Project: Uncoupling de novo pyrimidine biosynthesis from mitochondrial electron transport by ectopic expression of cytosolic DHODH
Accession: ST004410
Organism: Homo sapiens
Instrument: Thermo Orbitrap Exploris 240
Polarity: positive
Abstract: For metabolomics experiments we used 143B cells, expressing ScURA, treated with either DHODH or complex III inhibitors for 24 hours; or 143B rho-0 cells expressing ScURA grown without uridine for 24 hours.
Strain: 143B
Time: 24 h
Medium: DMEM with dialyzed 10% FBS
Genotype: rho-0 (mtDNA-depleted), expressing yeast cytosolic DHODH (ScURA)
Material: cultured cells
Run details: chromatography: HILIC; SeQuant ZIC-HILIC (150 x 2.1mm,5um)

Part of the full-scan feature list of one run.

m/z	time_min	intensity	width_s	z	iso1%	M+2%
568.457	1.07	4.2e5	6	-	-	-
550.447	1.07	4.2e5	7	-	-	-
880.589	1.07	3.8e5	8	-	-	-
852.559	1.07	3.7e5	7	-	-	-
339.289	1.07	3.3e5	4	-	-	-
887.564	1.07	3.2e5	4	-	-	-
475.297	1.07	3.1e5	6	-	-	-
810.529	1.07	2.3e5	5	-	-	-
603.535	1.07	2.2e5	6	-	-	-
734.498	1.07	1.8e5	5	-	-	-
752.560	1.08	7.6e5	18	1	71	-
854.571	1.08	5.1e5	12	-	-	-
628.195	1.08	4.7e5	6	-	-	-
776.559	1.08	4.0e5	16	-	-	-
504.322	1.08	3.9e5	13	-	-	-
642.494	1.08	3.7e5	4	-	-	-
738.507	1.08	3.6e5	20	1	60	-
774.544	1.08	3.3e5	13	-	-	-
876.560	1.08	3.2e5	6	-	-	-
814.560	1.08	3.2e5	6	-	-	-
821.589	1.08	2.6e5	13	-	-	-
712.528	1.08	2.5e5	14	-	-	-
834.530	1.08	1.6e5	8	-	-	-
794.572	1.10	1.1e6	14	1	54	-
478.178	1.10	1.1e6	6	1	30	-
716.524	1.10	9.8e5	15	1	47	-
830.570	1.10	9.8e5	10	-	-	-
552.197	1.10	9.3e5	6	1	45	41
862.632	1.10	8.9e5	15	1	47	-
492.324	1.10	8.7e5	6	-	-	-
839.636	1.10	7.7e5	14	-	-	-
742.540	1.10	6.7e5	14	1	58	-
626.216	1.10	6.4e5	6	1	63	-
436.342	1.10	5.1e5	7	-	-	-
690.507	1.10	5.0e5	16	-	-	-
690.458	1.10	4.6e5	6	-	-	-
554.176	1.10	4.6e5	6	1	49	-
89.954	1.10	4.4e5	14	-	-	-
452.337	1.10	4.1e5	10	-	-	-
87.064	1.10	3.5e5	13	-	-	-
740.559	1.10	3.4e5	14	-	-	-
825.620	1.10	3.2e5	10	-	-	-
618.400	1.10	3.1e5	18	-	-	-
463.131	1.10	2.9e5	11	-	-	-
676.492	1.10	2.7e5	10	-	-	-
826.596	1.10	2.7e5	11	-	-	-
150.027	1.10	2.5e5	8	-	-	-
702.214	1.10	2.5e5	5	3	122	-
297.082	1.10	2.3e5	11	-	-	-
88.066	1.10	2.2e5	10	-	-	-
786.527	1.10	2.2e5	5	-	-	-
516.426	1.10	2.1e5	8	-	-	-
84.062	1.10	2.1e5	10	-	-	-
90.178	1.10	2.1e5	13	-	-	-
83.068	1.10	2.0e5	16	-	-	-
650.476	1.10	2.0e5	10	-	-	-
190.398	1.10	2.0e5	14	-	-	-
703.215	1.10	2.0e5	6	-	-	-
866.662	1.10	1.8e5	12	-	-	-
196.650	1.10	1.6e5	4	-	-	-
85.171	1.10	1.3e5	6	-	-	-
84.397	1.11	1.1e6	13	-	-	-
610.185	1.11	1.0e6	9	1	42	26
89.843	1.11	1.0e6	11	-	-	-
822.638	1.11	9.8e5	16	1	57	-
184.073	1.11	9.4e5	15	-	-	-
778.539	1.11	9.3e5	12	1	58	-
86.952	1.11	9.1e5	10	-	-	-
858.601	1.11	8.4e5	11	1	50	-
822.602	1.11	8.0e5	10	1	50	-
536.166	1.11	7.3e5	7	1	42	-
87.176	1.11	7.2e5	7	-	-	-
776.581	1.11	7.1e5	15	1	40	-
733.593	1.11	6.5e5	15	1	37	-
856.585	1.11	6.1e5	10	1	55	-
371.101	1.11	5.9e5	8	-	-	-
82.956	1.11	5.5e5	5	-	-	-
702.508	1.11	5.2e5	16	-	-	-
89.619	1.11	5.0e5	11	-	-	-
82.952	1.11	4.8e5	14	-	-	-
90.067	1.11	4.7e5	13	-	-	-
79.842	1.11	4.5e5	5	-	-	-
85.399	1.11	4.1e5	14	-	-	-
190.147	1.11	4.0e5	6	-	-	-
494.348	1.11	4.0e5	14	-	-	-
81.171	1.11	3.9e5	11	-	-	-
87.288	1.11	3.9e5	13	-	-	-
759.556	1.11	3.8e5	6	-	-	-
78.280	1.11	3.7e5	11	-	-	-
818.570	1.11	3.6e5	10	1	67	-
92.510	1.11	3.2e5	10	-	-	-
88.290	1.11	3.1e5	12	-	-	-
764.560	1.11	3.0e5	15	-	-	-
824.581	1.11	3.0e5	13	-	-	-
81.618	1.11	3.0e5	14	-	-	-
78.175	1.11	2.8e5	20	-	-	-
183.139	1.11	2.8e5	12	-	-	-
612.164	1.11	2.5e5	6	-	-	-
89.730	1.11	2.3e5	12	-	-	-
113.132	1.11	2.3e5	8	-	-	-
97.821	1.11	2.2e5	10	-	-	-
196.651	1.11	2.1e5	7	-	-	-
752.524	1.11	2.0e5	12	-	-	-
90.066	1.11	1.8e5	10	-	-	-
468.389	1.11	1.7e5	17	-	-	-
886.632	1.11	1.6e5	7	-	-	-
723.516	1.11	1.5e5	6	-	-	-
770.569	1.13	1.1e6	13	1	58	-
650.439	1.13	1.0e6	19	-	-	-
820.587	1.13	5.4e5	11	-	-	-
750.565	1.13	5.0e5	12	1	47	-
78.616	1.13	4.6e5	14	-	-	-
71.085	1.13	3.6e5	12	-	-	-
759.609	1.13	3.6e5	6	-	-	-
800.580	1.13	2.7e5	6	-	-	-
92.734	1.13	2.6e5	15	-	-	-
75.609	1.13	2.6e5	12	-	-	-
822.565	1.13	2.5e5	9	-	-	-
371.316	1.13	2.4e5	23	-	-	-
389.112	1.13	2.4e5	17	-	-	-
775.640	1.13	2.3e5	15	-	-	-
87.624	1.13	2.2e5	15	-	-	-
187.126	1.13	2.0e5	52	-	-	-
700.235	1.13	2.0e5	7	-	-	-
79.838	1.13	1.8e5	8	-	-	-
75.390	1.13	1.7e5	7	-	-	-
860.617	1.15	8.9e5	15	1	58	-
689.559	1.15	8.9e5	17	-	-	-
790.577	1.15	7.2e5	15	1	62	-
755.541	1.15	5.6e5	20	-	-	-
732.521	1.15	5.6e5	13	-	-	-
226.926	1.15	5.6e5	13	-	-	-
678.471	1.15	5.3e5	14	-	-	-
460.294	1.15	5.2e5	11	-	-	-
84.733	1.15	5.0e5	14	-	-	-
684.203	1.15	4.4e5	10	1	50	38
748.550	1.15	4.4e5	11	-	-	-
824.617	1.15	4.1e5	12	-	-	-
760.528	1.15	3.9e5	7	-	-	-
798.565	1.15	3.8e5	12	-	-	-
840.646	1.15	3.6e5	16	-	-	-
855.574	1.15	3.5e5	12	-	-	-
87.623	1.15	3.1e5	15	-	-	-
662.513	1.15	2.9e5	15	-	-	-
85.843	1.15	2.8e5	14	-	-	-
79.953	1.15	2.7e5	14	-	-	-
816.591	1.15	2.6e5	15	1	80	-
380.337	1.15	2.5e5	20	-	-	-
313.274	1.15	2.5e5	8	-	-	-
691.510	1.15	2.5e5	13	-	-	-
81.619	1.15	2.4e5	17	-	-	-
676.529	1.15	2.4e5	12	-	-	-
636.460	1.15	2.2e5	16	-	-	-
83.064	1.15	2.2e5	13	-	-	-
189.643	1.15	1.9e5	7	-	-	-
92.958	1.15	1.8e5	11	-	-	-
821.625	1.16	9.0e5	13	-	-	-
728.523	1.16	7.8e5	10	1	46	-
691.547	1.16	6.9e5	16	-	-	-
782.607	1.16	5.6e5	15	1	42	-
82.956	1.16	5.4e5	11	-	-	-
82.732	1.16	3.0e5	16	-	-	-
688.528	1.16	2.9e5	13	-	-	-
722.513	1.16	2.9e5	20	-	-	-
882.601	1.16	2.7e5	13	-	-	-
633.921	1.16	2.6e5	5	-	-	-
810.552	1.16	2.5e5	8	-	-	-
416.268	1.16	2.1e5	12	-	-	-
85.511	1.16	1.9e5	8	-	-	-
889.651	1.16	1.5e5	8	-	-	-
78.392	1.16	1.4e5	9	-	-	-
864.647	1.18	5.7e5	16	-	-	-
793.559	1.18	5.7e5	16	-	-	-
774.635	1.18	5.4e5	11	-	-	-
651.443	1.18	5.1e5	14	-	-	-
831.573	1.18	4.3e5	13	-	-	-
764.598	1.18	3.4e5	20	-	-	-
765.526	1.18	3.3e5	14	-	-	-
781.594	1.18	3.1e5	12	-	-	-
280.162	1.18	2.7e5	25	-	-	-
82.728	1.18	1.4e5	7	-	-	-
690.563	1.19	3.7e5	16	-	-	-
811.669	1.19	3.6e5	13	-	-	-
471.351	1.19	3.0e5	17	-	-	-
703.511	1.19	2.2e5	10	-	-	-
705.583	1.21	6.2e5	15	-	-	-
714.543	1.21	3.7e5	18	-	-	-
738.544	1.21	3.4e5	11	-	-	-
806.607	1.21	2.5e5	13	-	-	-
799.640	1.21	2.2e5	11	-	-	-
679.475	1.21	2.1e5	9	-	-	-
890.663	1.21	2.0e5	6	-	-	-
760.540	1.22	7.3e5	7	-	-	-
554.288	1.22	4.9e5	23	-	-	-
731.578	1.22	3.1e5	19	-	-	-
502.317	1.22	2.7e5	8	-	-	-
705.562	1.22	2.7e5	17	-	-	-
413.266	1.22	2.6e5	14	-	-	-
400.306	1.22	1.7e5	20	-	-	-
677.459	1.22	1.7e5	8	-	-	-
470.348	1.24	8.5e5	17	-	-	-
680.513	1.24	3.9e5	14	-	-	-
778.575	1.24	3.5e5	18	-	-	-
636.497	1.24	2.7e5	15	-	-	-
622.408	1.24	2.5e5	20	-	-	-
394.353	1.24	1.9e5	14	-	-	-
237.196	1.24	1.9e5	30	-	-	-
572.335	1.25	4.1e5	21	-	-	-
297.243	1.25	3.6e5	14	-	-	-
284.170	1.25	3.4e5	18	-	-	-
336.311	1.25	2.7e5	20	-	-	-
424.363	1.25	1.8e5	6	-	-	-
596.335	1.25	1.7e5	12	-	-	-
879.883	1.27	1.0e6	8	-	-	-
879.683	1.27	8.4e5	7	-	-	-
880.084	1.27	6.0e5	9	-	-	-
508.303	1.27	5.7e5	21	-	-	-
328.212	1.27	4.7e5	10	-	-	-
865.651	1.27	3.0e5	16	-	-	-
326.305	1.27	2.8e5	21	-	-	-
633.419	1.27	2.7e5	20	-	-	-
190.147	1.27	2.5e5	8	-	-	-
327.008	1.27	2.4e5	76	-	-	-
262.144	1.27	2.4e5	26	-	-	-
330.264	1.27	2.1e5	19	-	-	-
706.593	1.27	2.1e5	13	-	-	-
759.609	1.27	2.0e5	7	-	-	-
207.117	1.27	1.8e5	19	-	-	-
365.207	1.27	1.8e5	11	-	-	-
880.284	1.29	5.5e5	7	-	-	-
879.482	1.29	4.3e5	6	1	61	-
760.629	1.29	3.4e5	6	-	-	-
509.380	1.29	2.9e5	21	-	-	-
299.185	1.29	2.6e5	11	-	-	-
434.254	1.29	2.4e5	10	-	-	-
437.374	1.29	2.3e5	9	-	-	-
279.232	1.29	2.0e5	16	-	-	-
316.212	1.29	1.7e5	6	-	-	-
733.070	1.29	1.7e5	7	3	200	-
311.185	1.30	9.1e5	11	-	-	-
295.190	1.30	7.5e5	13	-	-	-
299.277	1.30	6.4e5	18	-	-	-
285.133	1.30	5.0e5	18	-	-	-
558.319	1.30	4.9e5	21	-	-	-
400.244	1.30	3.7e5	14	-	-	-
522.319	1.30	3.6e5	23	-	-	-
550.387	1.30	3.2e5	21	-	-	-
328.321	1.30	3.0e5	17	-	-	-
395.243	1.30	3.0e5	20	-	-	-
269.211	1.30	3.0e5	16	-	-	-
203.107	1.30	2.5e5	21	-	-	-
369.227	1.30	2.4e5	7	-	-	-
299.258	1.30	2.4e5	22	-	-	-
165.055	1.30	2.3e5	15	-	-	-
384.238	1.30	2.2e5	13	-	-	-
308.222	1.30	2.1e5	10	-	-	-
429.248	1.30	2.1e5	8	-	-	-
313.159	1.30	1.7e5	4	-	-	-
397.259	1.32	7.2e5	19	-	-	-
297.262	1.32	5.4e5	19	-	-	-
312.217	1.32	4.6e5	10	-	-	-
246.152	1.32	3.0e5	8	-	-	-
343.169	1.32	3.0e5	20	-	-	-
181.159	1.32	2.7e5	15	-	-	-
484.327	1.32	2.6e5	16	-	-	-
323.185	1.32	2.4e5	17	-	-	-
295.227	1.32	2.2e5	6	-	-	-
633.921	1.32	2.1e5	13	-	-	-
555.291	1.32	2.1e5	9	-	-	-
283.190	1.32	1.9e5	17	-	-	-
269.248	1.32	1.9e5	11	-	-	-
270.279	1.32	1.7e5	17	-	-	-
297.170	1.32	1.2e5	6	-	-	-
227.201	1.33	5.3e5	15	-	-	-
293.175	1.33	4.2e5	19	-	-	-
502.293	1.33	2.0e5	13	-	-	-
524.299	1.33	1.9e5	14	-	-	-
404.264	1.33	1.8e5	12	-	-	-
316.285	1.35	4.9e5	20	-	-	-
281.175	1.35	4.6e5	11	-	-	-
267.195	1.35	4.1e5	20	-	-	-
556.304	1.35	3.8e5	24	-	-	-
506.361	1.35	3.7e5	18	-	-	-
386.254	1.35	3.6e5	18	-	-	-
278.211	1.35	3.4e5	19	-	-	-
359.164	1.35	2.9e5	14	-	-	-
310.201	1.35	2.9e5	14	-	-	-
271.227	1.35	2.5e5	18	-	-	-
526.314	1.35	2.5e5	13	-	-	-
342.264	1.35	2.1e5	16	-	-	-
442.280	1.35	2.0e5	11	-	-	-
415.212	1.35	1.9e5	18	-	-	-
508.340	1.35	1.6e5	7	-	-	-
291.253	1.35	1.6e5	18	-	-	-
237.112	1.35	1.4e5	8	-	-	-
277.180	1.36	1.0e6	19	1	24	-
315.174	1.36	7.5e5	29	1	26	-
267.123	1.36	5.2e5	18	-	-	-
415.289	1.36	5.1e5	20	-	-	-
510.392	1.36	3.8e5	21	-	-	-
438.298	1.36	3.5e5	18	-	-	-
267.172	1.36	3.3e5	15	-	-	-
494.361	1.36	2.6e5	21	-	-	-
413.253	1.36	2.6e5	15	-	-	-
272.186	1.36	2.5e5	13	-	-	-
432.238	1.36	2.2e5	16	-	-	-
267.159	1.36	1.8e5	12	-	-	-
310.238	1.36	1.8e5	11	-	-	-
197.154	1.36	1.8e5	13	-	-	-
177.055	1.36	1.7e5	10	-	-	-
568.340	1.36	1.5e5	11	-	-	-
309.227	1.36	1.4e5	7	-	-	-
325.159	1.36	1.3e5	11	-	-	-
508.376	1.38	9.6e5	21	-	-	-
496.304	1.38	8.8e5	19	1	24	-
259.169	1.38	4.5e5	22	-	-	-
259.190	1.38	4.4e5	21	-	-	-
329.154	1.38	4.3e5	20	-	-	-
312.253	1.38	4.1e5	17	-	-	-
314.269	1.38	3.7e5	21	-	-	-
258.206	1.38	3.3e5	10	-	-	-
249.206	1.38	3.0e5	11	-	-	-
343.133	1.38	3.0e5	17	-	-	-
263.237	1.38	2.9e5	15	-	-	-
241.180	1.38	2.6e5	15	-	-	-
510.355	1.38	2.4e5	16	-	-	-
213.149	1.38	2.3e5	18	-	-	-
209.190	1.38	2.2e5	10	-	-	-
211.169	1.38	2.0e5	14	-	-	-
223.169	1.38	2.0e5	11	-	-	-
288.253	1.38	1.8e5	12	-	-	-
228.232	1.38	1.7e5	13	-	-	-
583.325	1.38	1.7e5	7	-	-	-
235.154	1.38	1.6e5	8	-	-	-
446.275	1.38	1.4e5	7	-	-	-
294.243	1.39	8.2e5	16	1	23	-
480.345	1.39	7.0e5	21	1	45	-
352.133	1.39	5.1e5	6	-	-	-
278.248	1.39	4.9e5	16	-	-	-
191.164	1.39	4.7e5	10	-	-	-
195.138	1.39	4.5e5	14	-	-	-
311.180	1.39	4.2e5	26	-	-	-
255.159	1.39	4.2e5	12	-	-	-
225.149	1.39	4.0e5	14	-	-	-
480.309	1.39	3.9e5	17	1	33	-
408.324	1.39	3.2e5	17	-	-	-
249.185	1.39	3.1e5	17	-	-	-
428.264	1.39	3.0e5	13	-	-	-
482.288	1.39	2.9e5	19	-	-	-
239.164	1.39	2.6e5	16	-	-	-
237.149	1.39	2.5e5	16	-	-	-
292.227	1.39	2.1e5	16	-	-	-
491.361	1.39	2.0e5	18	-	-	-
235.169	1.39	2.0e5	13	-	-	-
256.191	1.39	1.8e5	9	-	-	-
546.355	1.39	1.8e5	21	-	-	-
274.201	1.39	1.8e5	6	-	-	-
493.377	1.39	1.7e5	14	-	-	-
372.238	1.39	1.6e5	6	-	-	-
536.408	1.39	1.5e5	13	-	-	-
467.333	1.39	1.4e5	10	-	-	-
204.105	1.39	1.2e5	6	-	-	-
213.185	1.39	1.2e5	9	-	-	-
183.078	1.41	1.1e6	9	-	-	-
239.128	1.41	8.4e5	11	-	-	-
193.141	1.41	4.8e5	9	-	-	-
357.088	1.41	2.8e5	10	-	-	-
414.249	1.41	2.2e5	6	-	-	-
237.185	1.41	2.2e5	17	-	-	-
253.180	1.41	2.1e5	13	-	-	-
272.222	1.41	1.9e5	15	-	-	-
839.462	1.41	1.7e5	6	-	-	-
212.201	1.41	1.7e5	10	-	-	-
229.143	1.41	1.7e5	12	-	-	-
327.174	1.41	1.7e5	9	-	-	-
332.280	1.41	1.5e5	8	-	-	-
279.170	1.43	3.4e5	8	-	-	-
301.212	1.43	2.8e5	7	-	-	-
438.169	1.43	2.2e5	7	-	-	-
240.196	1.43	2.1e5	8	-	-	-
199.169	1.43	2.0e5	19	-	-	-
115.075	1.43	2.0e5	12	-	-	-
214.180	1.43	2.0e5	12	-	-	-
213.112	1.43	1.8e5	12	-	-	-
87.044	1.43	1.7e5	10	-	-	-
223.133	1.43	1.7e5	8	-	-	-
345.185	1.43	1.2e5	18	-	-	-
163.075	1.44	9.0e5	12	-	-	-
358.223	1.44	7.9e5	8	-	-	-
227.164	1.44	5.2e5	12	-	-	-
198.185	1.44	4.9e5	8	-	-	-
466.329	1.44	4.7e5	19	-	-	-
494.324	1.44	4.1e5	16	-	-	-
251.185	1.44	4.1e5	10	-	-	-
211.133	1.44	3.3e5	15	-	-	-
200.164	1.44	3.1e5	13	-	-	-
101.060	1.44	3.0e5	12	-	-	-
309.127	1.44	2.7e5	7	-	-	-
476.307	1.44	2.6e5	10	-	-	-
342.200	1.44	2.2e5	21	-	-	-
